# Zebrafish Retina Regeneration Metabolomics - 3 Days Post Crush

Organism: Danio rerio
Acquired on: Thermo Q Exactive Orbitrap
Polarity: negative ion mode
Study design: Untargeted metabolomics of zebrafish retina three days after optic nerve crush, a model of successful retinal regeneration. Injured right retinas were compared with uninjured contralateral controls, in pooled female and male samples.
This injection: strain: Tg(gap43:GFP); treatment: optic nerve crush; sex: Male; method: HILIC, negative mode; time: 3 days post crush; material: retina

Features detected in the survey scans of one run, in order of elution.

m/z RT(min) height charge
344.918 6.80 5.4e5 1
362.929 6.80 5.2e5 1
131.082 6.80 3.5e5 -
111.988 6.80 3.5e5 -
110.982 6.80 2.4e5 -
91.029 6.80 2.4e5 -
110.987 6.80 1.9e5 -
196.001 6.80 1.4e5 -
174.088 6.82 1.1e6 1
135.029 6.82 9.0e5 -
156.998 6.82 1.8e5 -
228.994 6.82 1.7e5 -
171.066 6.82 1.6e5 -
248.930 6.82 1.1e5 -
422.896 6.82 1.1e5 -
326.907 6.83 4.4e5 -
344.147 6.83 3.6e5 -
287.066 6.83 2.0e5 -
196.904 6.83 1.8e5 -
238.010 6.83 1.2e5 -
195.906 6.85 1.6e6 1
309.110 6.85 6.5e5 -
118.926 6.85 5.7e5 -
192.911 6.85 4.7e5 -
196.902 6.85 2.7e5 -
121.040 6.85 2.1e5 -
358.989 6.85 1.4e5 -
209.934 6.85 1.2e5 -
208.934 6.87 1.2e6 -
136.107 6.87 1.2e6 -
226.996 6.87 6.0e5 -
210.932 6.87 5.4e5 -
189.048 6.87 3.9e5 -
161.056 6.87 1.4e5 -
152.002 6.87 1.3e5 -
286.913 6.87 1.2e5 -
378.098 6.87 1.0e5 -
220.119 6.88 8.5e5 1
129.055 6.88 4.6e5 -
272.091 6.88 2.2e5 -
130.956 6.88 2.2e5 -
210.992 6.88 1.1e5 -
200.050 6.90 9.1e5 -
295.094 6.90 4.6e5 -
146.081 6.90 3.3e5 -
156.998 6.90 1.7e5 -
317.076 6.90 1.4e5 -
312.043 6.90 1.1e5 -
420.092 6.92 7.0e5 1
277.087 6.92 5.8e5 -
246.110 6.92 4.6e5 -
189.962 6.92 3.5e5 -
303.013 6.92 3.1e5 -
140.917 6.92 2.5e5 -
118.932 6.92 1.8e5 -
112.003 6.92 1.2e5 -
458.049 6.94 1.3e6 1
114.933 6.94 1.0e6 -
232.094 6.94 2.8e5 -
518.016 6.94 1.2e5 -
357.006 6.94 1.1e5 -
149.033 6.94 1.1e5 -
132.953 6.94 9.9e4 -
263.071 6.95 1.4e6 1
424.034 6.95 4.3e5 -
347.054 6.95 3.5e5 -
445.982 6.95 3.4e5 -
299.100 6.95 2.4e5 -
116.930 6.95 1.3e5 -
655.164 6.95 1.3e5 -
502.012 6.95 1.2e5 -
212.999 6.95 1.1e5 -
507.162 6.95 1.0e5 -
396.115 6.95 9.9e4 -
136.107 6.97 1.2e6 -
192.988 6.97 3.9e5 -
480.031 6.97 3.7e5 1
232.979 6.97 2.3e5 -
693.121 6.97 2.2e5 -
170.057 6.97 2.0e5 -
349.038 6.97 1.6e5 -
243.039 6.97 1.3e5 -
715.103 6.97 1.2e5 -
233.924 6.97 1.1e5 -
520.022 6.97 1.0e5 -
172.957 6.99 1.2e6 -
232.925 6.99 6.7e5 -
428.060 6.99 4.4e5 1
310.903 6.99 3.9e5 -
292.892 6.99 1.5e5 -
305.012 6.99 1.3e5 -
223.020 6.99 1.2e5 -
292.946 6.99 1.2e5 -
173.957 6.99 1.2e5 -
154.947 6.99 1.1e5 -
132.012 6.99 1.1e5 -
217.003 7.01 1.4e6 -
113.035 7.01 2.1e5 -
372.964 7.02 6.9e5 -
582.145 7.02 6.5e5 -
435.022 7.02 2.0e5 -
325.116 7.04 2.8e5 -
101.023 7.06 5.4e5 -
493.110 7.06 5.3e5 -
320.012 7.06 5.2e5 -
280.021 7.06 5.2e5 -
337.064 7.06 5.0e5 -
239.035 7.06 4.6e5 -
515.092 7.06 4.2e5 1
401.978 7.06 3.6e5 -
349.019 7.06 3.4e5 -
216.099 7.06 3.2e5 -
146.028 7.06 2.9e5 -
268.087 7.06 2.9e5 -
401.007 7.06 2.3e5 -
281.985 7.06 2.0e5 -
91.029 7.06 1.8e5 -
414.045 7.06 1.6e5 -
318.006 7.06 1.0e5 -
248.984 7.08 1.8e6 -
240.052 7.08 1.6e6 -
215.960 7.08 1.3e6 -
288.121 7.08 1.2e6 1
115.920 7.08 1.1e6 -
165.040 7.08 1.1e6 -
146.040 7.08 7.8e5 -
246.972 7.08 6.7e5 1
148.032 7.08 6.6e5 -
228.049 7.08 6.6e5 -
293.100 7.08 5.5e5 -
351.058 7.08 5.3e5 -
87.008 7.08 4.4e5 -
227.961 7.08 3.9e5 -
326.962 7.08 3.9e5 -
350.017 7.08 3.6e5 -
184.970 7.08 3.6e5 -
202.981 7.08 3.6e5 -
243.977 7.08 3.3e5 -
110.024 7.08 3.2e5 -
146.039 7.08 3.2e5 -
340.042 7.08 3.1e5 -
146.053 7.08 3.1e5 -
299.995 7.08 2.8e5 -
338.074 7.08 2.8e5 -
474.066 7.08 2.8e5 -
99.925 7.08 2.6e5 -
283.000 7.08 2.5e5 -
244.014 7.08 2.4e5 -
331.047 7.08 2.4e5 -
195.051 7.08 2.3e5 -
262.985 7.08 2.2e5 -
348.910 7.08 1.9e5 -
132.923 7.08 1.8e5 -
173.056 7.08 1.5e5 -
199.987 7.08 1.5e5 -
310.103 7.08 1.4e5 -
116.920 7.08 1.3e5 -
188.020 7.08 1.3e5 -
342.966 7.08 1.2e5 -
478.091 7.08 1.2e5 -
100.932 7.08 1.2e5 -
351.015 7.08 1.2e5 -
225.999 7.08 1.1e5 -
470.083 7.08 1.1e5 -
146.048 7.09 1.6e6 -
168.027 7.09 6.3e5 -
212.962 7.09 3.6e5 1
105.018 7.09 2.8e5 -
518.071 7.09 1.8e5 -
216.961 7.09 1.3e5 -
495.043 7.09 1.3e5 -
181.976 7.09 1.2e5 -
403.150 7.11 1.9e6 1
242.080 7.11 1.2e6 -
365.042 7.11 3.2e5 -
146.027 7.11 2.8e5 -
302.102 7.11 2.4e5 -
428.110 7.11 2.1e5 -
603.160 7.11 2.0e5 -
572.185 7.11 1.7e5 -
245.115 7.13 1.9e6 1
101.060 7.13 1.3e6 -
907.320 7.13 1.8e5 -
261.987 7.13 1.8e5 -
494.094 7.13 1.7e5 -
149.053 7.13 1.5e5 -
146.092 7.13 1.2e5 -
311.100 7.13 1.1e5 -
146.049 7.15 9.1e5 -
146.050 7.15 4.3e5 -
850.227 7.15 3.9e5 -
227.031 7.15 3.1e5 -
851.211 7.15 2.3e5 1
146.051 7.15 2.2e5 -
616.159 7.15 1.8e5 -
138.979 7.15 1.7e5 -
298.070 7.16 1.8e6 1
252.999 7.16 7.2e5 -
163.024 7.16 3.8e5 -
171.029 7.16 3.0e5 -
99.008 7.16 2.9e5 -
306.990 7.16 2.2e5 -
91.029 7.16 2.1e5 -
103.003 7.16 2.0e5 -
165.019 7.16 1.8e5 -
358.037 7.16 1.4e5 -
376.066 7.16 1.4e5 -
171.010 7.16 1.2e5 -
207.051 7.16 1.2e5 -
488.163 7.16 1.1e5 -
191.067 7.18 2.2e6 1
143.107 7.18 1.6e6 -
136.107 7.18 1.1e6 -
111.008 7.18 6.3e5 -
135.029 7.18 5.5e5 -
130.022 7.18 2.0e5 -
603.089 7.18 1.6e5 -
615.156 7.20 8.2e5 -
160.061 7.20 6.0e5 -
695.238 7.20 3.0e5 1
735.270 7.20 1.4e5 -
851.231 7.20 1.4e5 -
713.201 7.20 1.1e5 -
675.177 7.22 1.3e6 1
341.110 7.22 1.2e6 1
161.045 7.22 1.1e6 -
172.957 7.22 7.4e5 -
539.140 7.22 6.5e5 1
131.045 7.22 6.2e5 -
101.023 7.22 6.2e5 -
695.191 7.22 5.6e5 1
72.247 7.22 4.5e5 -
672.199 7.22 4.3e5 1
161.056 7.22 3.8e5 -
621.099 7.22 3.6e5 -
566.159 7.22 3.5e5 -
221.067 7.22 3.4e5 -
383.120 7.22 3.3e5 -
549.169 7.22 3.2e5 -
812.270 7.22 3.1e5 1
443.142 7.22 3.0e5 -
179.056 7.22 2.7e5 -
645.188 7.22 2.7e5 -
425.131 7.22 2.6e5 -
98.024 7.22 2.0e5 -
707.227 7.22 1.9e5 -
174.077 7.22 1.7e5 -
827.200 7.22 1.4e5 -
143.034 7.22 1.4e5 -
71.013 7.22 1.2e5 -
401.131 7.22 1.2e5 -
72.247 7.22 1.1e5 -
145.061 7.23 4.7e5 1
232.925 7.23 3.6e5 -
733.183 7.23 2.4e5 1
232.979 7.23 1.8e5 -
310.903 7.23 1.6e5 -
374.121 7.23 1.1e5 -
267.073 7.25 3.1e5 -
558.066 7.25 2.3e5 -
202.083 7.25 1.7e5 -
408.025 7.25 1.4e5 -
369.023 7.25 1.0e5 -
244.023 7.27 2.0e6 1
343.021 7.27 1.4e6 -
601.140 7.27 1.1e6 1
480.113 7.27 8.0e5 -
192.023 7.27 4.5e5 -
283.000 7.27 2.6e5 -
266.005 7.27 2.5e5 -
538.119 7.27 1.9e5 -
422.955 7.27 1.8e5 -
495.043 7.27 1.8e5 -
156.998 7.27 1.7e5 -
268.938 7.27 1.7e5 -
290.966 7.27 1.4e5 -
375.071 7.27 1.4e5 -
341.005 7.27 1.2e5 -
313.045 7.27 9.9e4 -
112.936 7.29 1.9e6 -
406.076 7.29 1.2e6 1
208.962 7.29 1.0e6 -
445.018 7.29 9.2e5 1
421.007 7.29 7.9e5 -
444.034 7.29 7.2e5 1
328.951 7.29 7.1e5 -
252.925 7.29 6.9e5 -
401.026 7.29 5.7e5 -
363.034 7.29 5.4e5 -
328.938 7.29 5.2e5 -
234.914 7.29 3.4e5 -
271.932 7.29 2.7e5 -
386.957 7.29 1.7e5 -
446.966 7.29 1.6e5 -
381.045 7.29 1.4e5 -
365.050 7.29 1.3e5 -
190.951 7.29 1.3e5 -
326.989 7.30 2.0e6 1
178.884 7.30 1.7e6 -
136.107 7.30 1.0e6 -
336.888 7.30 2.5e5 -
301.034 7.30 2.0e5 -
330.954 7.30 1.9e5 -
408.917 7.30 1.1e5 -
216.928 7.32 1.7e6 -
314.906 7.32 1.4e6 -
412.883 7.32 7.5e5 -
366.961 7.32 7.3e5 -
198.918 7.32 2.5e5 -
434.865 7.32 2.4e5 -
447.819 7.32 2.0e5 -
159.965 7.32 1.9e5 -
424.967 7.32 1.8e5 -
532.842 7.32 1.7e5 -
300.050 7.32 1.7e5 -
504.054 7.32 1.6e5 -
306.940 7.32 1.5e5 -
332.891 7.32 1.4e5 -
510.860 7.32 1.3e5 -
296.870 7.32 1.2e5 -
78.957 7.32 1.1e5 -
348.896 7.32 1.0e5 -
396.047 7.32 1.0e5 -
390.901 7.34 4.7e5 -
512.824 7.34 3.5e5 -
414.847 7.34 3.1e5 -
98.973 7.34 3.0e5 -
247.094 7.34 1.5e5 -
144.904 7.34 1.2e5 -
196.889 7.34 1.0e5 -
78.958 7.36 1.6e6 -
285.073 7.36 4.8e5 -
365.042 7.36 3.1e5 -
432.857 7.36 1.6e5 -
302.534 7.37 5.2e5 2
402.996 7.37 3.3e5 -
704.053 7.37 1.7e5 -
294.872 7.37 1.3e5 -
628.058 7.37 1.3e5 -
196.890 7.37 1.3e5 -
252.015 7.39 4.6e5 -
67.342 7.39 1.6e5 -
363.049 7.39 1.1e5 -
135.029 7.41 6.9e5 -
431.037 7.41 2.1e5 -
558.006 7.41 1.5e5 -
256.918 7.41 1.1e5 -
325.035 7.41 1.1e5 -
311.886 7.41 1.0e5 -
334.880 7.43 1.8e6 1
288.997 7.43 1.4e6 -
662.104 7.43 6.4e5 1
354.839 7.43 4.3e5 1
760.081 7.43 2.6e5 1
540.055 7.43 1.9e5 -
398.027 7.43 1.0e5 -
136.107 7.44 1.0e6 -
460.029 7.44 8.5e5 1
236.903 7.44 8.2e5 -
536.140 7.44 7.8e5 -
179.884 7.44 2.5e5 -
255.913 7.44 2.5e5 -
256.911 7.44 2.2e5 -
245.007 7.44 1.9e5 -
254.959 7.44 1.8e5 -
383.048 7.44 1.3e5 -
209.030 7.46 1.2e6 1
535.038 7.46 5.3e5 -
307.008 7.46 4.6e5 -
272.925 7.46 2.5e5 -
294.928 7.46 2.0e5 -
96.970 7.46 1.6e5 -
266.968 7.46 1.1e5 -
96.959 7.48 1.2e6 -
314.881 7.48 9.4e5 -
320.063 7.48 8.7e5 1
178.972 7.48 8.6e5 -
175.946 7.48 4.2e5 -
132.029 7.48 3.8e5 -
352.891 7.48 3.5e5 -
394.847 7.48 3.4e5 -
194.951 7.48 2.4e5 -
168.990 7.48 2.2e5 -
158.925 7.48 2.2e5 -
218.140 7.48 1.7e5 -
418.040 7.48 1.4e5 -
181.986 7.48 1.3e5 -
315.880 7.48 9.9e4 -
178.884 7.50 1.9e6 -
194.900 7.50 1.2e6 -
168.981 7.50 2.4e5 -
296.821 7.50 2.0e5 -
366.975 7.50 1.4e5 -
262.057 7.50 1.1e5 -
213.908 7.51 2.4e5 -
212.910 7.51 1.9e5 -
132.029 7.53 1.3e6 -
292.915 7.53 2.7e5 -
326.980 7.53 2.5e5 -
253.087 7.53 1.0e5 -
